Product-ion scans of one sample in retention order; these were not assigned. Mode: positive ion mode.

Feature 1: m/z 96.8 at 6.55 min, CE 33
(96.9 | 100) (95.9 | 55)

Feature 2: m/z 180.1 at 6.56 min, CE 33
(162.9 | 100) (133.0 | 92) (134.0 | 75) (132.1 | 21) (135.1 | 20) (162.0 | 17) (160.9 | 9) (151.1 | 5) (148.0 | 3) (146.8 | 3) (152.0 | 3) (136.1 | 2)

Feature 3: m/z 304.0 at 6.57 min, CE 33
(287.0 | 100) (286.4 | 27) (199.2 | 25) (285.4 | 2) (111.1 | 2)

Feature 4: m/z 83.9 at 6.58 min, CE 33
(83.9 | 100) (83.2 | 7)

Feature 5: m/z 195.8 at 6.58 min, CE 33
(163.8 | 100) (162.9 | 5) (182.0 | 4)

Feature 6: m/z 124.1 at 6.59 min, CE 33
(106.9 | 100) (123.9 | 65) (68.0 | 5) (94.8 | 3) (105.9 | 3)

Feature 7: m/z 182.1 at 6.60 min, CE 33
(133.9 | 100) (133.0 | 57) (135.0 | 40) (149.9 | 13) (163.1 | 9) (164.1 | 7) (149.0 | 7) (136.0 | 6) (165.1 | 5) (162.1 | 3) (167.9 | 2) (105.0 | 2) (161.0 | 2)

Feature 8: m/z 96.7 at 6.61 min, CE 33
(96.9 | 100) (95.9 | 45)

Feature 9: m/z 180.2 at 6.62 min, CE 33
(163.1 | 100) (133.0 | 88) (134.0 | 87) (135.1 | 21) (162.2 | 18) (132.1 | 14) (161.1 | 9) (151.0 | 5) (146.9 | 4) (148.1 | 3) (152.0 | 3) (179.9 | 3) (145.0 | 3) (123.1 | 2)

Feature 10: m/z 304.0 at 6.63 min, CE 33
(286.8 | 100) (199.0 | 22) (285.3 | 2)

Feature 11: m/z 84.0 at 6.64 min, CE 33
(83.8 | 100) (56.0 | 1)

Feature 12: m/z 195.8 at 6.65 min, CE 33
(163.9 | 100) (163.3 | 8) (181.7 | 5)

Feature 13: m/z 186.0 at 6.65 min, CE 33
(169.0 | 100) (153.8 | 97) (168.1 | 92) (167.1 | 83) (110.0 | 35) (170.0 | 28) (139.1 | 19) (157.0 | 16) (153.1 | 14) (149.0 | 14) (151.1 | 13) (172.0 | 13) (150.0 | 12) (95.0 | 7) (143.0 | 7) (110.9 | 6) (120.0 | 5) (140.1 | 4) (158.0 | 4) (104.0 | 4) (171.4 | 4) (123.0 | 3)

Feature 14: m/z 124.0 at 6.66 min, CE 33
(107.0 | 100) (123.9 | 65) (67.9 | 6) (105.9 | 4) (94.8 | 3)

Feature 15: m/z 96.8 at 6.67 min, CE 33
(96.8 | 100) (78.9 | 1) (68.9 | 1)

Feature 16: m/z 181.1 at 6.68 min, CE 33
(133.9 | 100) (132.9 | 64) (163.0 | 42) (135.0 | 26) (149.0 | 11) (132.1 | 7) (161.8 | 6) (164.1 | 5) (160.8 | 3)

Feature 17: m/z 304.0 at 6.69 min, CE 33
(287.0 | 100) (286.4 | 41) (199.1 | 26) (111.1 | 3)

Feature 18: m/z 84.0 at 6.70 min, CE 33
(83.8 | 100) (83.0 | 4)

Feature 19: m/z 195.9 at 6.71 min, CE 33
(163.8 | 100) (163.2 | 13) (181.7 | 5) (177.1 | 3) (178.0 | 2)

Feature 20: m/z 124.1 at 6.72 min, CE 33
(106.9 | 100) (123.9 | 63) (67.8 | 6) (95.0 | 2)

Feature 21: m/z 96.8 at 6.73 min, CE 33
(96.9 | 100) (78.9 | 1)

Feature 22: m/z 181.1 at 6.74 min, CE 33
(133.9 | 100) (132.9 | 69) (163.1 | 28) (135.0 | 23) (149.0 | 6) (162.1 | 6) (132.0 | 5) (164.0 | 3) (161.1 | 3)

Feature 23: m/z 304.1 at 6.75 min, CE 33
(286.8 | 100) (199.2 | 19) (286.1 | 5) (285.5 | 4) (111.0 | 2)

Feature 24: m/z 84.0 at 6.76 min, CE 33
(83.8 | 100)

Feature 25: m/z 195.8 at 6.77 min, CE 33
(164.1 | 100) (163.3 | 21) (181.5 | 6) (177.1 | 4) (177.9 | 3) (178.9 | 3)

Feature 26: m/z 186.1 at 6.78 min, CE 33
(169.0 | 100) (167.1 | 74) (168.1 | 66) (153.8 | 47) (170.0 | 33) (109.9 | 31) (157.0 | 13) (139.1 | 12) (94.8 | 12) (151.0 | 11) (149.0 | 9) (153.0 | 9) (143.0 | 8) (150.0 | 6) (158.0 | 6) (103.8 | 5) (142.4 | 4) (140.2 | 3) (172.0 | 3) (126.0 | 3) (81.9 | 3) (119.9 | 3)

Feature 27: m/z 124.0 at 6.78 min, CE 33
(106.8 | 100) (124.0 | 69) (68.0 | 5) (106.0 | 5) (94.8 | 3)

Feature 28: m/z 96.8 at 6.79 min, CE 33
(96.9 | 100) (78.8 | 1)

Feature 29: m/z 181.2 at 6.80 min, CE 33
(134.0 | 100) (133.0 | 52) (134.9 | 31) (163.0 | 23) (149.0 | 9) (162.2 | 7) (132.1 | 5) (164.1 | 4) (136.0 | 4) (161.2 | 2)

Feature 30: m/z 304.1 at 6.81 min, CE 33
(286.8 | 100) (199.0 | 17)

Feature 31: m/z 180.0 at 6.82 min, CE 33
(163.0 | 100) (133.0 | 76) (134.0 | 62) (162.2 | 23) (135.1 | 17) (132.0 | 15) (161.1 | 9) (151.1 | 8) (147.0 | 6) (152.1 | 3) (145.0 | 3) (148.1 | 3) (150.4 | 3) (160.4 | 2) (180.1 | 2) (123.1 | 2)

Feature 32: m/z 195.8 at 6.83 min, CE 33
(164.0 | 100) (163.1 | 17) (177.0 | 7) (178.0 | 6) (181.7 | 5) (179.2 | 4)

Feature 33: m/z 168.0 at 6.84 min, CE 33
(149.9 | 100) (151.0 | 84) (120.9 | 67) (149.1 | 53) (121.9 | 41) (134.9 | 39) (139.0 | 22) (140.1 | 20) (123.0 | 11) (131.0 | 8) (168.1 | 6) (136.0 | 5) (83.9 | 5) (130.0 | 5) (153.0 | 5) (107.1 | 4) (131.9 | 4) (105.0 | 3) (124.2 | 3) (133.0 | 3) (125.0 | 2) (109.0 | 2)

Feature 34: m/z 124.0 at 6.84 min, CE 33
(106.8 | 100) (124.0 | 69) (67.8 | 6) (95.0 | 2) (78.9 | 2)

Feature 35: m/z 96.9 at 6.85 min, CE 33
(96.9 | 100) (78.9 | 4) (68.9 | 1)

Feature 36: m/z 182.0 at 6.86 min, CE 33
(134.0 | 100) (132.9 | 48) (135.0 | 40) (164.0 | 10) (163.2 | 7) (136.0 | 5) (149.0 | 4) (162.0 | 4) (164.9 | 3)

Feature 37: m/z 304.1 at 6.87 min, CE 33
(286.8 | 100) (199.1 | 16) (285.5 | 3)

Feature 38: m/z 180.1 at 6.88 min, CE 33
(163.0 | 100) (134.0 | 90) (133.1 | 81) (135.1 | 20) (162.0 | 17) (132.1 | 14) (161.1 | 11) (151.0 | 6) (146.9 | 4) (123.1 | 3) (180.2 | 3) (152.1 | 2) (144.9 | 2)

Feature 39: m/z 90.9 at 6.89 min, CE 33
(90.8 | 100) (73.0 | 6) (61.8 | 4) (60.9 | 3)

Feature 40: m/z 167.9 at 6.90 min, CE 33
(150.0 | 100) (120.9 | 81) (151.1 | 66) (149.0 | 51) (122.0 | 39) (138.9 | 22) (134.8 | 20) (139.9 | 17) (123.1 | 9) (107.1 | 6) (135.9 | 5) (130.9 | 5) (131.8 | 5) (130.0 | 4) (125.0 | 4) (109.1 | 4) (83.9 | 3) (152.8 | 3) (148.2 | 3) (117.1 | 2)

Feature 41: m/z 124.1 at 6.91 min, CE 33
(106.9 | 100) (123.9 | 74) (67.9 | 5) (106.0 | 3) (95.0 | 3)

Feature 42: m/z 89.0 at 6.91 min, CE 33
(88.9 | 100) (60.9 | 15)

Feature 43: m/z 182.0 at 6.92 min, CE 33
(134.0 | 100) (133.0 | 45) (135.0 | 37) (164.0 | 13) (163.2 | 6) (135.9 | 4) (162.0 | 3) (148.9 | 3) (165.0 | 3)

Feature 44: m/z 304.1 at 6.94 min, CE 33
(286.8 | 100) (199.1 | 18) (285.6 | 3)

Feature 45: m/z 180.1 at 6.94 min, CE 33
(163.0 | 100) (134.0 | 86) (133.1 | 85) (135.1 | 22) (162.0 | 20) (132.1 | 17) (161.0 | 13) (151.0 | 8) (152.0 | 5) (123.0 | 5) (180.0 | 4) (146.9 | 3)

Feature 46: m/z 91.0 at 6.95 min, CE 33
(90.9 | 100) (72.9 | 10) (61.9 | 2) (60.9 | 2)

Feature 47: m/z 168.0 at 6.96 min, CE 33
(149.8 | 100) (121.0 | 46) (150.9 | 45) (122.0 | 31) (148.9 | 30) (139.9 | 14) (139.0 | 12) (134.9 | 7) (123.1 | 4) (131.0 | 4) (125.0 | 3) (168.1 | 3) (130.0 | 3) (131.8 | 3) (83.8 | 2) (106.9 | 2)

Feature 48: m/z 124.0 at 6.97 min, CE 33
(107.1 | 100) (123.9 | 73) (106.2 | 7) (67.8 | 7) (94.9 | 4) (79.0 | 3)

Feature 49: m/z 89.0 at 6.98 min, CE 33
(88.8 | 100) (60.9 | 16) (71.0 | 1)

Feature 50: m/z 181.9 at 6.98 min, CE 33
(134.0 | 100) (133.0 | 49) (135.0 | 41) (164.0 | 9) (163.1 | 7) (135.9 | 5) (162.0 | 3) (165.0 | 2)

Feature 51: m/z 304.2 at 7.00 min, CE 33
(286.8 | 100) (199.0 | 18) (286.1 | 8)

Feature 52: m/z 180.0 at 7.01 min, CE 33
(163.0 | 100) (133.0 | 64) (134.0 | 62) (162.0 | 21) (135.1 | 18) (160.8 | 12) (132.0 | 11) (150.9 | 6) (152.0 | 3) (122.9 | 3) (145.0 | 3)

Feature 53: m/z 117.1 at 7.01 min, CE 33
(83.9 | 100) (117.1 | 50) (98.9 | 24) (60.8 | 20) (84.8 | 15) (87.9 | 8) (97.8 | 7) (69.9 | 7) (99.9 | 6) (88.9 | 6) (72.0 | 4) (74.0 | 3) (75.0 | 2) (55.8 | 2)

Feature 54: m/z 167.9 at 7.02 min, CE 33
(149.9 | 100) (120.9 | 62) (151.1 | 55) (149.1 | 51) (122.0 | 35) (139.0 | 20) (140.1 | 12) (123.0 | 6) (131.0 | 5) (120.2 | 5) (131.9 | 4) (168.1 | 4) (135.0 | 4) (130.0 | 3) (107.1 | 3) (109.1 | 3) (136.0 | 3) (116.9 | 2) (83.8 | 2) (125.0 | 2) (105.0 | 2) (126.1 | 2)

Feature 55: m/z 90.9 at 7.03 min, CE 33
(90.8 | 100) (72.8 | 12) (61.9 | 3) (60.8 | 2) (62.9 | 1)

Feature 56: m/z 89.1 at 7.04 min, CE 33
(88.9 | 100) (60.8 | 20) (70.9 | 1)

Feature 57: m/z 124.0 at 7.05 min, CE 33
(106.9 | 100) (123.9 | 77) (68.0 | 6) (94.8 | 4) (78.8 | 3)

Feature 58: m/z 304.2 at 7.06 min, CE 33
(287.0 | 100) (286.3 | 21) (199.0 | 21) (111.1 | 2)

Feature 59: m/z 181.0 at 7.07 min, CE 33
(134.0 | 100) (132.9 | 65) (163.1 | 37) (135.0 | 22) (162.0 | 8) (132.0 | 5) (164.1 | 3) (160.9 | 2)

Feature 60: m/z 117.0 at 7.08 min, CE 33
(83.9 | 100) (116.9 | 62) (98.9 | 26) (60.8 | 15) (84.9 | 14) (97.8 | 10) (69.9 | 9) (87.8 | 9) (99.9 | 8) (74.0 | 6) (71.9 | 5) (70.9 | 5) (88.9 | 4) (59.9 | 2)

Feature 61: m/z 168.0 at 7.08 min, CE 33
(149.9 | 100) (151.0 | 68) (120.9 | 67) (149.0 | 54) (122.0 | 43) (140.0 | 18) (139.0 | 14) (123.1 | 7) (168.0 | 6) (131.0 | 6) (129.9 | 5) (136.1 | 4) (125.1 | 4) (106.9 | 3) (131.9 | 3) (124.0 | 2) (133.0 | 2) (126.0 | 2) (135.2 | 2) (141.2 | 2)

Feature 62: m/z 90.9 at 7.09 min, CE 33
(91.0 | 100) (72.9 | 12) (60.6 | 2) (61.8 | 2) (72.1 | 1) (73.9 | 1)

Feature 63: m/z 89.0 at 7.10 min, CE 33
(88.9 | 100) (60.9 | 15) (70.9 | 1)

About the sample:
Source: Nicotiana tabacum
Sample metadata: strain: White Burley; method: LC-MS positive ion mode, Thermo LTQ; material: leaf
Project: M-CMV infected Nicotiana tabacum
Repository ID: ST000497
